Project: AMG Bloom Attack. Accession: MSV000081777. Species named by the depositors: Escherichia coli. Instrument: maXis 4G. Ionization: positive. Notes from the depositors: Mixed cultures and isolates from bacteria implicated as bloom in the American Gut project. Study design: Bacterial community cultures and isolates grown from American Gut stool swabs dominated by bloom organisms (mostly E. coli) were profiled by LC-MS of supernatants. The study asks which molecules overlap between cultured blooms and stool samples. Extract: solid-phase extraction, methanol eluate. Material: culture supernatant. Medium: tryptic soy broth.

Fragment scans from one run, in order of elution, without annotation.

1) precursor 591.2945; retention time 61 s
4-15% | 84.0817, 178.1343, 244.1285, 251.1497, 474.2529, 517.7696
15-50% | 110.0709, 223.1548, 332.1454
above 50% of base peak | 591.2946

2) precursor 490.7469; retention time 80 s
4-15% | 84.0810, 110.0712, 116.0702, 129.1023, 361.6911
15-50% | 361.1898
above 50% of base peak | 360.6887

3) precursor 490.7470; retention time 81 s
4-15% | 110.0711, 116.0706, 129.1023, 361.6920
15-50% | 361.1905
above 50% of base peak | 360.6885

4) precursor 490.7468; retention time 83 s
4-15% | 110.0713, 116.0702, 129.1019, 244.1303, 261.1243, 361.6905
15-50% | 361.1893
above 50% of base peak | 360.6884

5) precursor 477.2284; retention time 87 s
4-15% | 150.0553, 151.0627, 157.0959, 168.0653, 230.1575
15-50% | 214.0535, 249.0901
above 50% of base peak | 144.0808, 217.0984, 229.1555

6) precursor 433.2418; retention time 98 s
below 4% | 86.0980, 337.1981
4-15% | 110.0720, 138.0547, 159.0920, 231.1093, 239.1370, 336.1920
15-50% | 120.0803
above 50% of base peak | 433.2401

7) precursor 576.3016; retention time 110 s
15-50% | 110.0712, 155.0934, 217.1202, 235.1201, 266.1265, 315.1734, 419.7210, 468.2456
above 50% of base peak | 314.1718, 576.3002

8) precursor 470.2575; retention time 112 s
4-15% | 123.0913, 147.0780, 151.0863, 181.0971, 199.0890, 209.1297, 227.0851, 245.1313
15-50% | 181.1345
above 50% of base peak | 244.1293

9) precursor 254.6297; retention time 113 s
4-15% | 83.0587, 120.0790, 158.1182, 166.0603, 209.0958, 251.1491
15-50% | 227.1138
above 50% of base peak | 84.0435, 86.0962, 110.0703

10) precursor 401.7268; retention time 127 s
4-15% | 130.0499, 245.1330, 396.2593
15-50% | 84.0805, 129.1019, 136.0755, 147.0763, 227.1022, 299.2086
above 50% of base peak | 244.1297

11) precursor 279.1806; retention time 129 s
4-15% | 84.0421, 130.1016, 185.1620, 212.1360, 256.1594
15-50% | 84.0786, 86.0941, 230.1448
above 50% of base peak | 116.0677, 129.0993

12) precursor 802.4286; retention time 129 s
below 4% | 261.1179
4-15% | 84.0785, 129.0992, 147.0735, 233.1235, 245.1267, 299.2005, 504.2343
15-50% | 244.1237
above 50% of base peak | 802.4288

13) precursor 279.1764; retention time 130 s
4-15% | 84.0410, 183.1421, 208.1502, 212.1303, 256.1554
15-50% | 84.0773, 86.0928, 230.1414
above 50% of base peak | 116.0658, 129.0970

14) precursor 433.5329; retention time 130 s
15-50% | 86.0929, 101.0667, 110.0664, 217.1099, 221.0947, 285.0913, 296.1489, 314.1594, 388.6561
above 50% of base peak | 388.1548

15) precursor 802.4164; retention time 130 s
4-15% | 84.0776, 129.0969, 147.0711, 233.1205, 245.1238, 261.1131, 281.1859, 299.1967
above 50% of base peak | 244.1205, 802.4167

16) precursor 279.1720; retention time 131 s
4-15% | 84.0400, 117.0689, 120.0740, 210.1487, 256.1527
15-50% | 84.0763, 86.0916, 230.1388
above 50% of base peak | 116.0641, 129.0949

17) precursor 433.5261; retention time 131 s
4-15% | 84.0396
15-50% | 86.0913, 101.0654, 110.0650, 217.1076, 221.0911, 285.0869, 314.1554, 388.6508
above 50% of base peak | 388.1489

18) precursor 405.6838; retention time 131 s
4-15% | 91.0478, 119.0413, 129.0936, 137.0692, 147.0340, 147.0663, 181.0850, 391.1704
15-50% | 244.1133
above 50% of base peak | 136.0662

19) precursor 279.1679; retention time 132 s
4-15% | 84.0389, 117.0678, 208.1463, 256.1475
15-50% | 84.0751, 86.0904, 120.0719, 230.1358
above 50% of base peak | 116.0626, 129.0936

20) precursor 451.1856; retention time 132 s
15-50% | 110.0640, 116.0621, 230.1230, 347.6636, 378.1774, 380.1633, 393.6581, 396.1862
above 50% of base peak | 366.1779, 379.6617

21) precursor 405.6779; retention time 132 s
4-15% | 91.0460, 119.0388, 129.0913, 137.0674, 147.0320, 147.0640, 181.0826, 391.1669
15-50% | 244.1097
above 50% of base peak | 136.0640

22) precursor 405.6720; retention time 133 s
4-15% | 147.0303, 147.0620, 180.0587, 181.0793
15-50% | 86.0875, 120.0683, 129.0893, 233.1419, 244.1054
above 50% of base peak | 136.0625

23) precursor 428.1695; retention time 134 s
15-50% | 84.0346, 86.0867, 101.0591, 296.1288, 314.1370, 397.1216
above 50% of base peak | 110.0585, 217.0941, 269.0769, 380.1285

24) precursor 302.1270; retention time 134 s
15-50% | 86.0869, 169.1146, 227.0774, 233.1032, 261.0950
above 50% of base peak | 84.0344, 130.0347, 136.0602, 197.1069, 244.1032

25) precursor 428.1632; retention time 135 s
15-50% | 84.0338, 86.0855, 166.0407, 183.1261, 217.0913, 269.0724, 296.1234, 314.1327
above 50% of base peak | 110.0572, 380.1230

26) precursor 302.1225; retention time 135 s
15-50% | 84.0335, 130.0335, 136.0579, 169.1127, 183.0889, 187.0843, 227.0726, 244.0977
above 50% of base peak | 86.0851, 197.1040

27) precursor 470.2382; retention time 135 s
4-15% | 339.1961, 367.1875
15-50% | 86.0849, 147.0576, 169.1118, 183.1263, 211.1179, 302.1332, 357.1681
above 50% of base peak | 470.2384

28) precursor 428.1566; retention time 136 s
15-50% | 84.0323, 86.0837, 101.0564, 110.0552, 296.1200, 314.1270, 397.1092
above 50% of base peak | 217.0875, 269.0689, 380.1178

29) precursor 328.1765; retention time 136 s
4-15% | 86.0839, 169.1095, 185.1390, 197.0998, 213.1304, 230.1253
15-50% | 328.1771
above 50% of base peak | 229.1223

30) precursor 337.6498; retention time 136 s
4-15% | 86.0835, 110.0559, 120.0629, 181.1080, 233.0952
15-50% | 129.0833, 299.1650
above 50% of base peak | 84.0684, 116.0538, 136.0563

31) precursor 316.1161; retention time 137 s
4-15% | 112.0689, 183.0955, 213.0541, 273.0948
15-50% | 104.0363, 188.0646, 200.1192, 201.0922, 229.1191
above 50% of base peak | 272.0929

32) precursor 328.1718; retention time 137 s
4-15% | 86.0829, 139.1002, 169.1066, 185.1357, 195.0830, 197.0974, 230.1218
15-50% | 328.1720
above 50% of base peak | 229.1190

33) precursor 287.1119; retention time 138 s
4-15% | 112.0678, 120.0595, 127.0646, 155.0551, 169.0787, 197.0694
15-50% | 142.0732, 186.1031
above 50% of base peak | 116.0503, 214.0934

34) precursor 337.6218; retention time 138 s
4-15% | 136.0520, 227.0641, 245.0902, 261.0789
15-50% | 130.0273, 147.0511, 171.0834, 233.0885
above 50% of base peak | 143.0934, 244.0875

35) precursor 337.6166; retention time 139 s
4-15% | 136.0500, 227.0611, 245.0867
15-50% | 130.0252, 147.0486, 171.0811, 233.0848, 261.0744
above 50% of base peak | 143.0910, 244.0842

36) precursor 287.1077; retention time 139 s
4-15% | 120.0590, 127.0627, 155.0512, 169.0768, 215.0916
15-50% | 112.0656, 142.0704, 186.0998
above 50% of base peak | 116.0487, 214.0896

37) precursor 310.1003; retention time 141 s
4-15% | 129.0737, 130.0577, 245.0785, 245.1129
15-50% | 84.0625, 120.0543, 147.0805, 217.0869
above 50% of base peak | 104.0299, 244.1134

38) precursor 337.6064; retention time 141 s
4-15% | 84.0254, 136.0457
15-50% | 120.0547, 130.0211, 147.0441, 171.0760, 233.0796, 261.0683
above 50% of base peak | 143.0867, 244.0764

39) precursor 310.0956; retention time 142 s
4-15% | 129.0715, 130.0560, 245.0735, 286.1016
15-50% | 84.0607, 120.0525, 147.0793, 217.0825
above 50% of base peak | 104.0285, 244.1091

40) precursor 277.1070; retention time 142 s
4-15% | 212.0993
15-50% | 84.0248, 147.0413, 169.0937, 183.1060, 227.0494
above 50% of base peak | 86.0761, 130.0195, 211.0960, 244.0734

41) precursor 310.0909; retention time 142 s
4-15% | 116.0414, 130.0532, 147.0765, 217.0814, 226.1000, 245.0727
15-50% | 84.0606, 120.0500
above 50% of base peak | 104.0268, 244.1056

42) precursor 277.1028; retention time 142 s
15-50% | 169.0908, 183.1044, 197.0789, 212.0923, 227.0477
above 50% of base peak | 84.0229, 86.0751, 130.0182, 211.0914, 244.0687

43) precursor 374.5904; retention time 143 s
4-15% | 84.0220, 215.0287, 245.0869, 245.0973
15-50% | 147.0744, 185.0442, 217.0773, 233.0350
above 50% of base peak | 167.0378, 244.1021

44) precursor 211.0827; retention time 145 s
below 4% | 153.0198, 155.1096, 195.0336
4-15% | 86.0711, 98.0319, 114.0577, 138.0870, 154.0288, 183.0949
above 50% of base peak | 211.0826

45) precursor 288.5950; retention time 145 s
4-15% | 111.0414, 183.0957, 224.0928, 252.0801
15-50% | 86.0711, 178.0822, 223.0903
above 50% of base peak | 110.0388, 116.0365, 251.0771

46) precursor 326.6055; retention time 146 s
4-15% | 130.0100, 227.0336, 310.1180
15-50% | 86.0697, 147.0312, 169.0817, 185.1083, 197.0682, 213.0948
above 50% of base peak | 244.0546

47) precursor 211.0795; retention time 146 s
below 4% | 114.0568, 138.0853, 153.0192, 155.0313, 155.1064
4-15% | 86.0700, 98.0308, 154.0269, 183.0935
above 50% of base peak | 211.0796

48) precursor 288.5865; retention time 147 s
4-15% | 83.0341, 111.0380, 224.0870, 252.0729
15-50% | 86.0684, 178.0766, 223.0842, 251.0704
above 50% of base peak | 110.0358, 116.0331

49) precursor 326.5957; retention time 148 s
4-15% | 130.0059, 310.1087
15-50% | 86.0675, 147.0269, 169.0767, 185.1026, 197.0625, 213.0886, 227.0257
above 50% of base peak | 244.0476

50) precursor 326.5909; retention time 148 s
4-15% | 128.0622, 310.1037
15-50% | 86.0661, 130.0033, 147.0249, 169.0740, 185.1000, 213.0853, 227.0230
above 50% of base peak | 244.0438

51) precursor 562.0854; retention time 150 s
4-15% | 104.0147, 130.0386, 175.0436, 185.0246, 203.0283, 230.0739, 316.0188
15-50% | 360.0635
above 50% of base peak | 229.0712

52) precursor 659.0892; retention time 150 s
4-15% | 120.0347, 246.0234, 268.0632, 387.0915, 415.0761, 490.0516
15-50% | 217.0509, 659.0888
above 50% of base peak | 245.0206, 489.0487

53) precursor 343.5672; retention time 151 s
4-15% | 127.0362, 230.0668, 311.0594
15-50% | 112.0422, 142.0410, 156.0330, 169.0417, 186.0611, 214.0455
above 50% of base peak | 229.0643

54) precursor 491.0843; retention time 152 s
4-15% | 120.0311, 154.0102, 230.0636, 235.0478, 246.0308, 263.0318, 344.0398
15-50% | 136.0197, 245.0276
above 50% of base peak | 229.0609

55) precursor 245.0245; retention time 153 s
below 4% | 98.0165, 103.0106, 121.0320, 137.0116
4-15% | 153.0007, 172.0394, 217.0398
15-50% | 120.0289, 154.0076
above 50% of base peak | 245.0243

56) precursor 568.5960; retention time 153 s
4-15% | 86.0597, 129.0470, 133.0046, 198.0403, 212.9968, 231.0156, 339.0583, 468.0478
15-50% | 226.0224
above 50% of base peak | 230.0160

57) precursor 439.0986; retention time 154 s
4-15% | 212.0538, 325.0889
15-50% | 86.0582, 116.0194, 229.0542, 326.0647
above 50% of base peak | 183.0686, 211.0516, 324.0864, 439.0990

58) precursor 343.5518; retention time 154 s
4-15% | 86.0592, 116.0192, 155.0131
15-50% | 112.0373, 142.0356, 156.0246, 169.0339, 186.0520, 214.0358
above 50% of base peak | 229.0535

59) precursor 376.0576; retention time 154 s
4-15% | 86.0580, 230.0569
15-50% | 120.0274, 217.0387, 245.0212, 376.0567
above 50% of base peak | 229.0543

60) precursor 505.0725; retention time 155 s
4-15% | 86.0571, 230.0536, 249.0470
15-50% | 136.0137
above 50% of base peak | 229.0508
